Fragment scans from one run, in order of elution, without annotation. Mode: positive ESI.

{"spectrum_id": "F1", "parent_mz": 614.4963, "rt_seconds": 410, "ms2": [[111.111,0.27],[133.084,0.29],[171.062,0.27],[177.051,0.27],[177.111,0.27],[179.080,0.35],[214.220,0.31],[232.925,0.38],[265.155,0.27],[271.268,0.25],[294.195,0.27],[295.052,0.26],[318.206,0.31],[327.160,0.37],[331.156,0.28],[361.119,0.29],[365.207,0.29],[385.722,0.38],[386.125,0.26],[408.879,0.33],[413.297,0.30],[415.250,0.32],[421.028,0.27],[432.247,0.34],[454.201,0.33],[469.205,0.27],[519.214,0.29],[523.235,0.35],[531.967,0.28],[563.587,0.36],[597.458,1.00],[598.462,0.59],[599.453,0.40],[611.250,0.46],[611.407,0.40],[612.252,0.57]]}

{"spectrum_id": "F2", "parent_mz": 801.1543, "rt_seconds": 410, "ms2": [[134.976,0.20],[153.043,0.09],[154.017,0.10],[175.008,0.17],[184.982,0.09],[192.039,0.09],[196.065,0.40],[197.070,0.10],[236.964,0.09],[238.082,0.11],[326.126,0.15],[358.030,0.12],[360.061,0.12],[362.096,0.10],[368.134,0.15],[396.044,0.32],[397.044,0.10],[398.041,0.74],[399.042,0.18],[400.040,0.37],[400.075,0.32],[401.076,0.12],[402.073,1.00],[403.073,0.24],[404.075,0.29],[404.103,0.75],[405.079,0.09],[405.107,0.11],[406.068,0.19],[406.101,0.55],[407.103,0.09],[408.104,0.22],[436.058,0.09],[464.035,0.10],[797.537,0.18],[798.562,0.18]]}

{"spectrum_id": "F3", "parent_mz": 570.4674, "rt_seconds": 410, "ms2": [[97.066,0.23],[108.081,0.22],[113.132,0.18],[136.958,0.26],[144.097,0.28],[177.108,0.21],[184.125,0.18],[192.040,0.22],[199.208,0.29],[221.141,0.19],[235.096,0.19],[239.107,0.17],[268.174,0.21],[270.316,0.23],[283.175,0.18],[315.293,0.17],[371.226,0.47],[372.234,0.18],[416.098,0.22],[417.158,0.25],[419.165,0.21],[422.243,0.18],[426.079,0.19],[447.356,0.17],[453.345,0.31],[482.190,0.22],[484.181,0.18],[490.001,0.18],[490.100,0.24],[496.201,0.17],[499.314,0.22],[553.426,1.00],[553.493,0.28],[554.439,0.22],[555.437,0.22],[567.378,0.19]]}

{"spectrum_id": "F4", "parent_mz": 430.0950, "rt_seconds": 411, "ms2": [[133.087,0.15],[142.166,0.15],[144.081,0.17],[155.096,0.16],[170.932,0.14],[177.108,0.17],[179.147,0.16],[188.100,0.19],[226.949,0.14],[237.059,0.14],[263.146,0.14],[273.118,0.14],[312.295,0.14],[320.173,0.13],[331.145,0.16],[339.084,0.14],[345.076,0.17],[352.985,0.16],[354.088,0.14],[354.150,0.16],[356.135,0.41],[359.246,0.19],[371.161,0.14],[390.115,0.29],[392.109,0.45],[393.118,0.26],[395.125,0.14],[396.093,0.14],[404.104,0.15],[407.227,0.14],[415.259,0.15],[420.287,0.16],[427.084,0.25],[428.082,1.00],[428.281,0.20],[430.089,0.48]]}

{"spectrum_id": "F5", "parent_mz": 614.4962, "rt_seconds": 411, "ms2": [[127.144,0.15],[133.085,0.22],[139.119,0.16],[177.111,0.13],[221.135,0.13],[242.049,0.13],[266.167,0.14],[318.832,0.14],[371.223,0.13],[396.217,0.16],[414.168,0.15],[415.173,0.16],[415.254,0.18],[421.859,0.14],[422.063,0.15],[423.029,0.15],[431.268,0.14],[480.152,0.13],[487.542,0.14],[491.408,0.15],[500.783,0.15],[505.211,0.22],[509.398,0.20],[521.730,0.15],[531.380,0.13],[556.250,0.14],[561.232,0.13],[565.238,0.14],[568.066,0.14],[569.238,0.17],[584.217,0.17],[597.451,1.00],[598.450,0.36],[611.258,0.23],[611.408,0.14],[612.255,0.15]]}

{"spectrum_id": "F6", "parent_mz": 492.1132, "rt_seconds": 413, "ms2": [[103.053,0.05],[141.029,0.08],[155.024,0.06],[160.081,0.08],[178.072,0.06],[205.193,0.06],[225.157,0.06],[243.081,0.06],[288.926,0.10],[300.962,0.07],[331.025,0.06],[357.174,0.06],[365.204,0.09],[377.201,0.08],[379.160,0.06],[390.100,0.08],[394.136,0.06],[404.980,0.06],[413.350,0.06],[415.162,0.08],[416.161,0.07],[418.033,0.06],[418.151,0.08],[424.893,0.06],[425.131,0.06],[426.079,0.06],[432.094,0.10],[452.131,0.17],[454.040,0.06],[454.126,0.21],[455.129,0.17],[456.132,0.08],[460.001,0.10],[489.110,0.40],[489.366,0.46],[490.103,1.00]]}

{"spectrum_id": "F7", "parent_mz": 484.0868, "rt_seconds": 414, "ms2": [[122.074,0.14],[129.056,0.14],[168.066,0.11],[189.991,0.14],[221.137,0.21],[283.170,0.49],[329.972,0.12],[340.903,0.11],[352.091,0.14],[353.127,0.13],[393.697,0.11],[403.068,0.12],[414.167,0.17],[415.152,0.21],[418.826,0.14],[424.191,0.10],[428.774,0.12],[445.249,0.14],[446.098,0.79],[447.096,0.21],[448.042,0.13],[448.101,1.00],[448.965,0.13],[449.248,0.12],[450.102,0.37],[451.076,0.13],[452.130,0.21],[453.284,0.12],[453.798,0.14],[465.380,0.61],[466.121,0.11],[466.378,0.35],[481.270,0.19],[482.041,0.20],[482.076,0.48],[482.407,0.21]]}

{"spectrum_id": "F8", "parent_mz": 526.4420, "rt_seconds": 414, "ms2": [[114.953,0.21],[127.153,0.18],[133.091,0.22],[152.072,0.18],[183.214,0.19],[200.982,0.16],[227.237,0.18],[243.146,0.18],[245.119,0.20],[255.092,0.16],[262.030,0.19],[265.242,0.17],[283.178,0.19],[291.232,0.16],[315.289,0.27],[318.192,0.17],[327.200,1.00],[328.205,0.35],[329.210,0.17],[368.069,0.15],[412.877,0.15],[418.065,0.20],[450.054,0.16],[452.091,0.20],[456.882,0.20],[460.044,0.15],[460.855,0.15],[464.502,0.16],[509.298,0.17],[509.406,0.77],[510.409,0.61],[512.402,0.15],[523.595,0.16],[524.114,0.18],[524.561,0.16],[524.602,0.19]]}

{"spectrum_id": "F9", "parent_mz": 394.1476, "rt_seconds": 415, "ms2": [[125.014,0.11],[149.025,0.13],[161.102,0.11],[169.932,0.10],[170.157,0.10],[176.999,0.11],[195.017,0.10],[195.127,0.32],[216.059,0.16],[218.153,0.13],[223.012,0.11],[233.165,0.11],[255.852,0.11],[265.054,0.11],[281.102,0.11],[311.149,0.10],[314.098,0.11],[334.103,0.10],[343.366,0.14],[354.092,0.11],[354.995,0.10],[356.150,0.54],[357.146,0.10],[357.174,0.12],[358.165,1.00],[358.231,0.11],[359.166,0.14],[360.100,0.15],[360.163,0.22],[364.180,0.18],[375.321,0.13],[377.329,0.13],[391.280,0.14],[392.093,0.24],[392.127,0.62],[394.143,0.89]]}

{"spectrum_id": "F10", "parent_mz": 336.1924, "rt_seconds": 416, "ms2": [[101.951,0.27],[107.086,0.24],[128.143,1.00],[136.119,0.27],[145.092,0.32],[149.130,0.28],[153.087,0.24],[154.019,0.38],[155.039,0.24],[156.017,0.27],[161.127,0.24],[170.155,0.70],[171.101,0.59],[171.128,0.28],[193.995,0.24],[207.137,0.28],[213.126,0.25],[213.167,0.30],[221.081,0.25],[222.130,0.25],[227.127,0.24],[258.194,0.24],[267.988,0.25],[273.180,0.38],[284.093,0.25],[291.199,0.29],[293.216,0.27],[296.113,0.37],[299.958,0.30],[313.171,0.27],[318.843,0.24],[319.216,0.30],[320.226,0.33],[333.387,0.24],[333.732,0.26],[334.152,0.79]]}

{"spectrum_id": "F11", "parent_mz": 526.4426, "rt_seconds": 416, "ms2": [[111.115,0.09],[117.114,0.10],[119.085,0.09],[122.063,0.13],[127.146,0.12],[133.092,0.13],[158.964,0.11],[173.078,0.11],[177.114,0.11],[181.097,0.10],[210.115,0.12],[221.140,0.10],[222.154,0.10],[243.001,0.12],[255.149,0.09],[256.901,0.12],[295.110,0.09],[315.276,0.12],[318.210,0.11],[327.201,0.54],[327.274,0.11],[328.200,0.15],[332.987,0.11],[354.988,0.10],[422.042,0.10],[429.360,0.10],[439.254,0.13],[462.030,0.10],[465.372,0.09],[466.388,0.10],[509.348,0.15],[509.407,1.00],[510.412,0.41],[520.843,0.09],[523.607,0.22],[524.255,0.11]]}

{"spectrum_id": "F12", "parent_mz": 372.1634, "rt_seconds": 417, "ms2": [[94.077,0.05],[98.102,0.05],[100.997,0.06],[102.002,0.06],[109.101,0.05],[131.086,0.05],[143.046,0.05],[162.083,0.05],[162.109,0.05],[164.101,0.06],[176.147,0.05],[184.796,0.05],[186.997,0.05],[196.047,0.14],[198.070,0.06],[202.105,0.08],[212.812,0.06],[229.237,0.05],[238.062,0.15],[240.055,0.06],[240.989,0.05],[277.106,0.06],[277.190,0.05],[302.244,0.06],[306.021,0.05],[325.196,0.06],[328.096,0.06],[332.137,0.09],[334.133,0.08],[334.169,0.31],[335.168,0.12],[336.179,0.39],[337.185,0.06],[338.183,0.09],[370.146,1.00],[370.258,0.05]]}

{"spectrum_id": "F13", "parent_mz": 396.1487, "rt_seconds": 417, "ms2": [[105.006,0.07],[128.143,0.13],[131.086,0.10],[133.096,0.08],[134.972,0.08],[141.048,0.08],[153.009,0.08],[158.072,0.09],[170.154,0.11],[179.059,0.09],[188.095,0.07],[194.049,0.48],[195.050,0.08],[195.122,0.12],[214.829,0.07],[230.027,0.30],[236.063,0.18],[269.084,0.14],[289.158,0.09],[305.058,0.15],[305.143,0.22],[306.142,0.14],[307.137,0.11],[317.256,0.08],[322.087,0.32],[354.040,0.08],[356.142,0.09],[358.162,0.25],[360.170,0.18],[361.157,0.12],[364.101,1.00],[364.178,0.30],[365.179,0.08],[366.187,0.09],[377.330,0.11],[394.145,0.19]]}

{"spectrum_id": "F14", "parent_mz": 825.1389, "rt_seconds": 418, "ms2": [[386.083,0.94],[387.085,0.14],[388.080,1.00],[389.085,0.20],[390.076,0.24],[391.079,0.05],[392.074,0.05],[418.192,0.02],[420.043,0.05],[420.185,0.03],[422.059,0.58],[422.176,0.02],[423.064,0.16],[424.057,0.98],[425.059,0.34],[426.053,0.54],[427.061,0.13],[428.052,0.11]]}

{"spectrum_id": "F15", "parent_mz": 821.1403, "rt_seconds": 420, "ms2": [[386.083,0.79],[387.086,0.15],[388.080,0.61],[389.085,0.10],[390.078,0.10],[418.188,0.03],[420.044,0.31],[421.046,0.09],[422.055,1.00],[423.059,0.19],[424.056,0.72],[425.058,0.14],[426.053,0.18],[427.058,0.03],[751.516,0.02],[818.571,0.03]]}

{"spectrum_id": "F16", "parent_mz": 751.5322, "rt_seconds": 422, "ms2": [[176.938,0.17],[214.908,0.17],[220.948,0.20],[260.055,0.17],[275.204,0.17],[305.216,0.17],[334.190,0.17],[349.176,1.00],[350.180,0.48],[351.197,0.17],[351.246,0.16],[353.112,0.17],[355.288,0.34],[357.204,0.18],[359.177,0.17],[359.220,0.36],[362.951,0.17],[366.098,0.18],[402.066,0.19],[421.041,0.18],[425.028,0.16],[426.058,0.29],[439.047,0.19],[484.058,0.16],[509.055,0.19],[510.125,0.17],[552.734,0.21],[621.745,0.17],[651.862,0.19],[678.346,0.17],[695.129,0.17],[709.387,0.21],[711.396,0.20],[717.710,0.16],[746.019,0.16],[748.561,0.19]]}

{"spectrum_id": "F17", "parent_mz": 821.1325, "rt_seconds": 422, "ms2": [[386.082,0.30],[387.083,0.04],[388.080,0.14],[389.081,0.04],[390.083,0.03],[420.042,0.75],[421.046,0.12],[422.041,1.00],[423.044,0.22],[424.042,0.39],[425.043,0.09],[426.067,0.14],[427.064,0.02],[428.071,0.03],[818.573,0.02],[819.566,0.03]]}

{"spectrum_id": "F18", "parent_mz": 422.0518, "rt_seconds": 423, "ms2": [[94.868,0.05],[97.991,0.06],[126.100,0.05],[133.085,0.08],[144.071,0.05],[155.083,0.05],[156.056,0.08],[157.065,0.06],[163.009,0.05],[174.889,0.05],[177.112,0.05],[194.040,0.05],[198.069,0.05],[203.123,0.09],[210.117,0.07],[221.146,0.06],[239.153,0.12],[240.157,0.08],[254.087,0.07],[267.779,0.06],[272.051,0.09],[279.066,0.05],[313.100,0.05],[327.046,0.05],[352.113,0.09],[355.277,0.08],[361.076,0.06],[382.090,0.06],[386.082,0.91],[387.083,0.20],[388.077,0.81],[389.077,0.15],[389.212,0.06],[390.087,0.08],[394.104,0.06],[420.041,1.00]]}

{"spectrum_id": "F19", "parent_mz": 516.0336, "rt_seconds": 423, "ms2": [[116.989,0.03],[154.049,0.02],[318.208,0.02],[420.042,0.03],[450.526,0.02],[478.047,0.67],[479.049,0.17],[480.045,1.00],[481.047,0.17],[482.043,0.54],[483.045,0.08],[484.041,0.06],[484.070,0.05],[514.023,0.17]]}

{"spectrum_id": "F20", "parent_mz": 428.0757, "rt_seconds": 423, "ms2": [[177.131,0.06],[181.064,0.06],[187.993,0.06],[196.049,0.06],[216.114,0.06],[226.254,0.06],[235.117,0.06],[244.115,0.06],[245.083,0.05],[259.032,0.05],[288.923,0.09],[303.310,0.05],[311.300,0.10],[325.008,0.06],[327.050,0.06],[329.180,0.05],[352.079,0.06],[352.116,0.10],[353.047,0.08],[354.110,0.14],[361.008,0.05],[362.674,0.06],[387.086,0.09],[388.089,0.12],[389.087,0.15],[390.076,0.26],[392.082,0.17],[393.087,0.07],[397.144,0.06],[399.070,0.06],[425.035,0.14],[425.075,0.08],[425.294,0.06],[426.036,0.16],[426.070,1.00],[426.382,0.06]]}

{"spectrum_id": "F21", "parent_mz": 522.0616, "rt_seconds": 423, "ms2": [[108.960,0.09],[127.027,0.09],[146.058,0.09],[173.088,0.08],[178.120,0.09],[228.240,0.09],[285.241,0.09],[296.201,0.10],[314.189,0.09],[318.220,0.10],[363.319,0.10],[414.151,0.09],[421.050,0.10],[422.041,0.10],[424.036,0.11],[431.051,0.10],[437.272,0.09],[441.167,0.09],[446.110,0.18],[448.105,0.21],[470.129,0.09],[481.050,0.22],[482.041,0.82],[483.043,0.65],[484.043,0.94],[484.073,1.00],[485.046,0.48],[485.080,0.24],[486.075,0.46],[487.079,0.17],[509.398,0.09],[514.141,0.11],[519.030,0.09],[520.052,0.61],[520.223,0.09],[522.058,0.22]]}

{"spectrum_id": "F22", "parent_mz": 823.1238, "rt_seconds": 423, "ms2": [[119.946,0.04],[221.019,0.04],[311.932,0.04],[329.098,0.05],[330.232,0.04],[352.120,0.07],[354.117,0.08],[355.280,0.04],[386.072,0.07],[388.090,0.11],[390.089,0.05],[392.093,0.08],[400.104,0.05],[418.882,0.08],[419.325,0.06],[420.043,0.58],[421.046,0.14],[421.494,0.04],[422.040,1.00],[423.043,0.28],[424.040,0.49],[424.184,0.04],[425.036,0.14],[425.073,0.12],[426.072,0.62],[427.072,0.22],[427.140,0.05],[428.067,0.20],[439.034,0.04],[482.041,0.05],[516.017,0.05],[518.010,0.05],[520.029,0.04],[582.989,0.04],[818.577,0.05],[819.574,0.06]]}

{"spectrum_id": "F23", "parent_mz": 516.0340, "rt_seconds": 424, "ms2": [[441.031,0.02],[478.047,0.82],[479.052,0.22],[480.046,1.00],[481.047,0.21],[482.043,0.50],[483.047,0.10],[484.040,0.07],[484.080,0.05],[514.019,0.13]]}

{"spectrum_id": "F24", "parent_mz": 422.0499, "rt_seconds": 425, "ms2": [[94.073,0.16],[112.109,0.15],[133.082,0.14],[148.078,0.13],[157.040,0.23],[159.044,0.13],[183.214,0.17],[188.108,0.15],[191.003,0.13],[193.001,0.19],[207.036,0.14],[223.027,0.15],[229.074,0.15],[237.059,0.14],[239.150,0.23],[252.103,0.17],[254.088,0.30],[255.095,0.19],[267.067,0.14],[274.048,0.19],[277.231,0.15],[325.042,0.15],[342.179,0.14],[350.651,0.13],[352.122,0.17],[359.031,0.20],[361.028,0.14],[386.083,0.36],[388.088,0.52],[389.079,0.14],[390.087,0.22],[393.109,0.20],[395.057,0.17],[419.263,0.14],[420.044,1.00],[420.322,0.14]]}

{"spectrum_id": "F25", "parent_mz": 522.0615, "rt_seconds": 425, "ms2": [[105.067,0.09],[117.108,0.10],[137.033,0.09],[155.974,0.10],[173.935,0.09],[242.033,0.10],[274.178,0.09],[388.084,0.09],[397.251,0.09],[412.116,0.18],[422.043,0.12],[424.072,0.10],[441.031,0.10],[446.104,0.20],[448.095,0.20],[451.101,0.10],[465.515,0.10],[471.334,0.10],[476.281,0.09],[481.044,0.31],[482.041,1.00],[483.045,0.69],[483.650,0.10],[484.040,0.85],[484.075,0.92],[485.040,0.16],[485.077,0.38],[486.074,0.52],[487.085,0.33],[504.043,0.10],[509.409,0.26],[512.068,0.09],[518.026,0.09],[519.026,0.17],[519.268,0.09],[520.052,0.79]]}

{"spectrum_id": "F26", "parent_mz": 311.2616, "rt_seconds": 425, "ms2": [[135.122,0.76],[142.159,0.87],[151.145,0.91],[157.052,1.00],[162.047,0.68],[165.168,0.72],[194.111,0.74],[215.045,0.67],[219.147,0.94],[237.187,0.78],[284.173,0.68],[289.933,0.67],[293.280,0.91],[309.119,0.83],[309.193,0.67]]}

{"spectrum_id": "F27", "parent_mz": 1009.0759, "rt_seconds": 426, "ms2": [[154.113,0.07],[226.953,0.09],[297.368,0.07],[367.363,0.06],[410.122,0.08],[411.031,0.06],[413.123,0.06],[430.267,0.06],[451.161,0.06],[451.389,0.08],[461.889,0.06],[478.047,0.51],[479.057,0.26],[480.045,1.00],[481.054,0.28],[482.044,0.25],[483.041,0.21],[484.040,0.19],[484.084,0.18],[487.075,0.07],[503.083,0.06],[514.022,0.49],[515.023,0.12],[516.020,0.88],[516.085,0.07],[517.033,0.13],[518.022,0.52],[519.026,0.10],[519.065,0.13],[520.020,0.14],[520.052,0.33],[520.126,0.06],[521.021,0.06],[521.073,0.06],[522.050,0.22],[674.035,0.06]]}

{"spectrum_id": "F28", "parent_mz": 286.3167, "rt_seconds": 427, "ms2": [[109.103,0.08],[115.000,0.10],[127.149,0.08],[154.126,0.08],[157.999,0.10],[184.980,0.08],[195.006,0.09],[196.992,0.09],[204.983,0.08],[206.033,0.08],[217.093,0.08],[220.934,0.16],[223.087,0.08],[225.083,0.08],[227.109,0.09],[231.031,0.09],[237.124,0.09],[239.032,0.10],[243.895,0.08],[252.094,0.09],[255.108,0.10],[264.935,0.12],[268.303,0.09],[269.035,0.09],[269.094,0.09],[269.301,0.08],[270.313,0.08],[275.158,0.11],[284.329,1.00]]}

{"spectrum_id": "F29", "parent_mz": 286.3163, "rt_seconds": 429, "ms2": [[54.932,0.01],[76.874,0.01],[99.084,0.02],[107.991,0.01],[134.970,0.01],[145.102,0.01],[155.175,0.01],[160.133,0.01],[182.178,0.01],[183.205,0.01],[183.858,0.01],[186.926,0.01],[196.130,0.01],[209.809,0.01],[211.201,0.01],[211.931,0.01],[218.188,0.01],[219.053,0.01],[220.939,0.02],[230.955,0.01],[231.203,0.01],[231.903,0.01],[233.962,0.01],[235.123,0.01],[243.128,0.01],[245.047,0.01],[251.117,0.01],[258.873,0.01],[266.255,0.01],[268.294,0.02],[284.299,0.03],[284.333,0.12],[286.312,1.00]]}

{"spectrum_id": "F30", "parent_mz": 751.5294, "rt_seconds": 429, "ms2": [[48.030,0.15],[141.063,0.09],[172.131,0.13],[220.931,0.11],[238.050,0.09],[253.157,0.10],[283.105,0.08],[288.921,0.09],[291.260,0.14],[300.103,0.09],[309.915,0.10],[311.254,0.15],[321.224,0.09],[326.979,0.12],[327.976,0.10],[333.195,0.09],[344.234,0.11],[356.914,0.08],[359.223,0.11],[362.929,0.11],[441.250,0.28],[442.244,0.15],[443.261,0.10],[464.224,0.10],[531.311,0.09],[539.235,0.10],[551.273,0.11],[629.781,0.09],[669.172,0.09],[702.395,0.13],[709.389,0.10],[710.397,0.09],[713.941,0.10],[717.839,0.10],[719.402,0.10],[751.522,1.00]]}

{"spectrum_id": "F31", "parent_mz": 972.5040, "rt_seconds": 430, "ms2": [[226.945,0.35],[227.007,0.28],[228.175,0.27],[350.212,0.27],[359.157,0.43],[372.151,0.26],[442.135,0.31],[482.151,0.25],[514.024,0.41],[531.242,0.25],[533.239,0.25],[541.145,0.31],[575.279,0.38],[576.290,0.29],[584.221,0.27],[621.265,0.27],[634.329,0.29],[655.312,0.25],[656.857,0.27],[657.297,0.35],[663.338,0.32],[684.221,0.38],[703.338,0.47],[704.341,0.59],[707.348,0.43],[707.401,0.41],[731.646,0.29],[735.357,0.65],[753.382,1.00],[756.334,0.28],[770.853,0.26],[870.171,0.27],[893.681,0.29],[919.363,0.27],[965.043,0.25],[969.983,0.26]]}

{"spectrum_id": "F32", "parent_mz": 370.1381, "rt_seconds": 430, "ms2": [[95.086,0.10],[108.958,0.09],[127.144,0.10],[133.104,0.08],[205.034,0.08],[211.100,0.09],[215.057,0.08],[222.068,0.07],[235.087,0.08],[277.132,0.07],[278.011,0.07],[291.158,0.10],[293.223,0.08],[306.010,0.13],[311.170,0.09],[325.024,0.12],[330.348,0.08],[331.040,0.10],[334.194,0.09],[337.104,0.08],[345.401,0.09],[351.297,0.07],[367.355,0.08],[368.132,1.00]]}

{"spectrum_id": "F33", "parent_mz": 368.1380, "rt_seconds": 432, "ms2": [[93.068,0.83],[105.068,0.67],[116.062,0.85],[133.039,0.78],[133.911,0.72],[141.037,0.76],[145.012,0.85],[194.046,0.82],[196.063,0.98],[197.130,0.76],[198.047,0.94],[199.043,0.83],[226.192,0.89],[236.052,0.78],[246.854,0.91],[250.120,0.78],[255.175,0.74],[263.205,0.78],[266.057,1.00],[268.276,0.69],[275.056,0.76],[288.320,0.80],[291.162,0.83],[292.069,0.82],[307.290,0.76],[324.275,0.82],[324.322,0.69],[328.056,0.69],[329.199,0.67],[332.150,0.63],[334.155,0.65],[361.339,0.65],[365.265,0.76],[365.874,0.69],[366.113,0.48]]}

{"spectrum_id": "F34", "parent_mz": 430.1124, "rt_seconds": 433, "ms2": [[100.991,0.03],[142.083,0.04],[143.110,0.03],[158.964,0.04],[209.876,0.04],[213.880,0.04],[226.954,0.04],[238.084,0.04],[254.724,0.03],[257.240,0.04],[262.079,0.04],[282.219,0.04],[317.164,0.04],[319.928,0.03],[322.060,0.04],[346.728,0.03],[356.152,0.44],[357.154,0.10],[358.151,0.22],[360.153,0.05],[361.230,0.07],[385.192,0.04],[392.129,0.97],[393.129,0.26],[393.312,0.04],[394.127,0.79],[395.127,0.30],[396.122,0.34],[396.218,0.04],[398.114,0.03],[410.121,0.07],[412.140,0.04],[413.119,0.05],[414.116,0.04],[414.894,0.04],[428.106,1.00]]}

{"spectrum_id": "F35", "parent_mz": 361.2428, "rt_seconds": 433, "ms2": [[92.061,0.68],[105.079,0.52],[110.109,0.79],[122.106,0.55],[129.068,0.55],[133.063,0.52],[139.030,0.56],[151.151,0.55],[155.032,0.45],[157.043,0.44],[161.064,0.55],[167.072,0.43],[188.043,0.56],[190.099,0.52],[194.057,0.43],[236.056,0.44],[254.912,0.48],[286.313,0.44],[287.307,0.46],[290.141,0.49],[318.172,0.45],[318.847,0.44],[320.174,0.49],[322.094,0.51],[323.058,0.59],[333.242,0.70],[343.216,0.54],[359.225,1.00]]}

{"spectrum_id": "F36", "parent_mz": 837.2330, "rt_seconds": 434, "ms2": [[356.153,0.31],[357.158,0.06],[358.150,0.26],[359.155,0.05],[360.152,0.03],[392.130,0.21],[393.132,0.07],[394.126,0.29],[395.129,0.04],[396.121,0.08],[426.070,0.02],[428.107,0.53],[429.112,0.14],[430.104,1.00],[431.109,0.22],[432.100,0.45],[433.107,0.07],[434.099,0.09],[435.105,0.02]]}

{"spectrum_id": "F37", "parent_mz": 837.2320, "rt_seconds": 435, "ms2": [[150.173,0.02],[301.144,0.02],[320.177,0.06],[356.152,0.34],[357.156,0.09],[358.148,0.27],[359.153,0.07],[360.148,0.03],[392.127,0.25],[393.131,0.07],[394.125,0.29],[395.131,0.07],[396.120,0.08],[397.131,0.05],[398.126,0.02],[425.062,0.02],[426.067,0.10],[427.078,0.03],[428.105,0.65],[429.105,0.14],[430.102,1.00],[430.919,0.03],[431.104,0.22],[432.099,0.49],[433.102,0.10],[434.095,0.06],[435.099,0.02]]}

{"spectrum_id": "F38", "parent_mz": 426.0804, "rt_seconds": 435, "ms2": [[91.057,0.06],[107.088,0.07],[131.086,0.06],[157.102,0.06],[192.153,0.06],[202.956,0.06],[215.179,0.06],[223.074,0.06],[224.062,0.06],[288.928,0.08],[311.064,0.06],[332.664,0.07],[342.139,0.07],[354.145,0.06],[356.151,0.24],[357.158,0.09],[358.145,0.16],[373.153,0.07],[374.134,0.07],[378.129,0.06],[382.243,0.06],[388.095,0.34],[389.103,0.13],[390.095,0.26],[391.094,0.15],[391.331,0.10],[391.839,0.06],[392.126,1.00],[393.131,0.23],[394.127,0.29],[406.118,0.11],[408.120,0.27],[410.117,0.17],[423.196,0.06],[423.286,0.06],[424.072,0.24]]}

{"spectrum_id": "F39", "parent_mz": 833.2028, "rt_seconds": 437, "ms2": [[156.081,0.09],[203.063,0.09],[297.151,0.10],[298.350,0.09],[322.055,0.12],[353.908,0.09],[356.156,0.30],[358.141,0.21],[370.107,0.09],[388.096,0.14],[390.090,0.59],[391.093,0.09],[392.090,0.37],[392.125,0.14],[394.129,0.16],[417.101,0.10],[424.077,0.35],[425.081,0.11],[426.069,1.00],[426.151,0.09],[427.075,0.33],[428.067,0.82],[428.100,0.57],[429.070,0.44],[429.101,0.14],[430.100,0.70],[431.086,0.17],[432.102,0.33],[433.109,0.13],[434.092,0.10],[448.109,0.10],[537.225,0.10],[587.168,0.09],[643.358,0.09],[829.471,0.13],[831.501,0.11]]}

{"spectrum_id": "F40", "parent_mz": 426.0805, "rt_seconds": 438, "ms2": [[117.071,0.06],[131.081,0.06],[145.061,0.06],[145.100,0.06],[170.992,0.06],[220.933,0.06],[237.077,0.05],[251.036,0.06],[251.910,0.06],[279.153,0.05],[280.142,0.05],[288.919,0.14],[296.085,0.05],[297.096,0.05],[321.003,0.06],[348.846,0.06],[349.178,0.07],[350.163,0.05],[351.191,0.06],[356.157,0.05],[357.153,0.05],[367.119,0.07],[384.671,0.06],[384.729,0.06],[385.170,0.06],[387.103,0.06],[388.097,0.62],[389.102,0.22],[389.817,0.06],[390.094,1.00],[391.100,0.19],[392.090,0.28],[410.240,0.06],[413.119,0.05],[424.075,0.36],[424.207,0.06]]}

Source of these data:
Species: Cyanobacteria
Acquired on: maXis
Preparation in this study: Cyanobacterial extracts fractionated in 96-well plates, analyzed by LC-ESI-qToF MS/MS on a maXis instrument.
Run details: method: LC-ESI-qToF MS/MS, maXis
Title: Cyanobacteria
